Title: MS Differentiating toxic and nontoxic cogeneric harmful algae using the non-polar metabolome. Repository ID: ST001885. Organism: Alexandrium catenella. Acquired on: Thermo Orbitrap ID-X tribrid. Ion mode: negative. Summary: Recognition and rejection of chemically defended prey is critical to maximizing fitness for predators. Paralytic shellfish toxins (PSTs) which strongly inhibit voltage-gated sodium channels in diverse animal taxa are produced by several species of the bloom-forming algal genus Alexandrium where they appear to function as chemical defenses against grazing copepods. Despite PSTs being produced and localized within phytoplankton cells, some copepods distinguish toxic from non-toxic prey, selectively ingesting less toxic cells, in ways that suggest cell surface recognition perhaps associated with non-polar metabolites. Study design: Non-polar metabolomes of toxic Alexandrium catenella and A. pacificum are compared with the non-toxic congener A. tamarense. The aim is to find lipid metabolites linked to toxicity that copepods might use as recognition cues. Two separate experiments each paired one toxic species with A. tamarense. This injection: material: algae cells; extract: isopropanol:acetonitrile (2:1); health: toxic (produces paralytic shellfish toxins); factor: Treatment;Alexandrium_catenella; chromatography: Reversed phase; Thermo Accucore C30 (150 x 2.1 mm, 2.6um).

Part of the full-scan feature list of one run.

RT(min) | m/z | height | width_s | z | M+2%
11.69 | 850.819 | 2.4e5 | 76 | 1 | 39
11.69 | 918.806 | 2.0e5 | 38 | 1 | 31
11.70 | 1122.769 | 9.6e4 | 3 | - | -
11.70 | 233.005 | 8.8e4 | 73 | - | -
11.71 | 986.794 | 1.4e5 | 22 | - | -
11.71 | 323.013 | 1.3e5 | 9 | - | -
11.71 | 753.852 | 1.2e5 | 6 | 2 | -
11.71 | 787.846 | 1.2e5 | 6 | 1 | -
11.72 | 923.821 | 1.3e5 | 6 | - | -
11.72 | 685.864 | 1.1e5 | 7 | - | -
11.72 | 505.011 | 1.1e5 | 7 | - | -
11.72 | 604.871 | 1.1e5 | 11 | - | -
11.72 | 276.992 | 9.6e4 | 10 | - | -
11.72 | 991.809 | 9.5e4 | 5 | - | -
11.72 | 651.871 | 9.4e4 | 3 | - | -
11.72 | 1059.796 | 8.7e4 | 6 | - | -
11.72 | 889.827 | 8.4e4 | 7 | - | -
11.72 | 337.029 | 8.3e4 | 11 | - | -
11.73 | 1234.778 | 1.0e5 | 5 | - | -
11.73 | 1054.782 | 9.9e4 | 12 | - | -
11.73 | 855.833 | 9.8e4 | 7 | 1 | -
11.73 | 719.858 | 9.8e4 | 7 | - | -
11.73 | 793.362 | 8.8e4 | 6 | - | -
11.74 | 996.823 | 5.2e5 | 6 | 1 | -
11.74 | 1064.810 | 3.5e5 | 6 | 1 | -
11.74 | 1132.798 | 2.9e5 | 5 | 1 | -
11.74 | 894.841 | 2.5e5 | 4 | - | -
11.74 | 826.854 | 2.2e5 | 6 | - | -
11.74 | 1200.786 | 2.1e5 | 4 | 1 | -
11.74 | 1302.766 | 9.5e4 | 5 | - | -
11.74 | 821.840 | 9.3e4 | 6 | 2 | -
11.75 | 180.973 | 3.1e5 | 8 | - | -
11.75 | 1030.817 | 2.1e5 | 4 | - | -
11.75 | 962.829 | 1.8e5 | 5 | - | -
11.75 | 1098.804 | 1.4e5 | 4 | - | -
11.75 | 759.368 | 1.1e5 | 5 | - | -
11.75 | 622.891 | 1.1e5 | 7 | - | -
11.75 | 672.859 | 9.4e4 | 8 | - | -
11.75 | 725.374 | 9.3e4 | 6 | - | -
11.75 | 827.356 | 9.0e4 | 5 | - | -
11.75 | 1099.306 | 8.8e4 | 4 | - | -
11.75 | 583.038 | 8.7e4 | 16 | - | -
11.75 | 861.349 | 8.2e4 | 6 | - | -
11.75 | 1370.754 | 8.1e4 | 4 | - | -
11.76 | 690.879 | 3.3e5 | 6 | - | -
11.76 | 758.866 | 3.0e5 | 6 | - | -
11.76 | 793.863 | 1.8e5 | 7 | - | -
11.76 | 1268.773 | 1.6e5 | 6 | - | -
11.76 | 1166.792 | 1.1e5 | 6 | - | -
11.76 | 1336.760 | 1.0e5 | 5 | - | -
11.76 | 808.834 | 1.0e5 | 8 | - | -
11.76 | 1404.748 | 8.0e4 | 4 | - | -
11.77 | 536.885 | 1.0e5 | 7 | - | -
11.77 | 740.846 | 8.9e4 | 9 | - | -
11.77 | 1031.318 | 8.9e4 | 6 | - | -
11.79 | 291.008 | 1.5e5 | 8 | - | -
11.79 | 213.015 | 8.4e4 | 14 | - | -
11.81 | 934.792 | 8.2e4 | 3 | - | -
11.82 | 798.816 | 9.9e4 | 3 | - | -
11.83 | 594.854 | 1.4e5 | 3 | - | -
11.83 | 526.868 | 1.3e5 | 3 | - | -
11.83 | 662.841 | 1.0e5 | 3 | - | -
11.83 | 730.829 | 1.0e5 | 3 | - | -
11.83 | 458.880 | 1.0e5 | 4 | - | -
11.83 | 866.804 | 8.1e4 | 4 | - | -
11.84 | 254.917 | 1.1e5 | 6 | - | -
11.84 | 390.892 | 1.1e5 | 4 | - | -
11.84 | 322.904 | 1.1e5 | 5 | - | -
11.84 | 159.975 | 8.7e4 | 7 | - | -
11.86 | 844.595 | 3.6e5 | 2 | - | -
11.86 | 811.464 | 2.3e5 | 2 | - | -
11.86 | 816.564 | 2.0e5 | 2 | - | -
11.86 | 765.483 | 1.4e5 | 2 | - | -
11.86 | 975.533 | 1.3e5 | 2 | - | -
11.96 | 606.364 | 1.8e5 | 4 | - | -
11.96 | 811.464 | 1.6e5 | 3 | 1 | -
11.96 | 975.533 | 1.3e5 | 3 | - | -
11.96 | 816.564 | 1.1e5 | 3 | - | -
11.96 | 765.483 | 9.5e4 | 3 | - | -
11.96 | 973.517 | 8.4e4 | 4 | 1 | -
11.96 | 1003.564 | 8.3e4 | 6 | - | -
11.97 | 197.808 | 3.6e5 | 2 | - | -
11.97 | 195.811 | 2.7e5 | 2 | - | -
11.97 | 162.839 | 1.7e5 | 2 | - | -
11.97 | 199.805 | 1.7e5 | 2 | - | -
11.97 | 160.842 | 1.7e5 | 2 | - | -
11.97 | 255.823 | 1.1e5 | 3 | - | -
11.97 | 257.820 | 1.1e5 | 2 | - | -
11.97 | 207.837 | 1.0e5 | 2 | - | -
11.97 | 205.840 | 9.8e4 | 2 | - | -
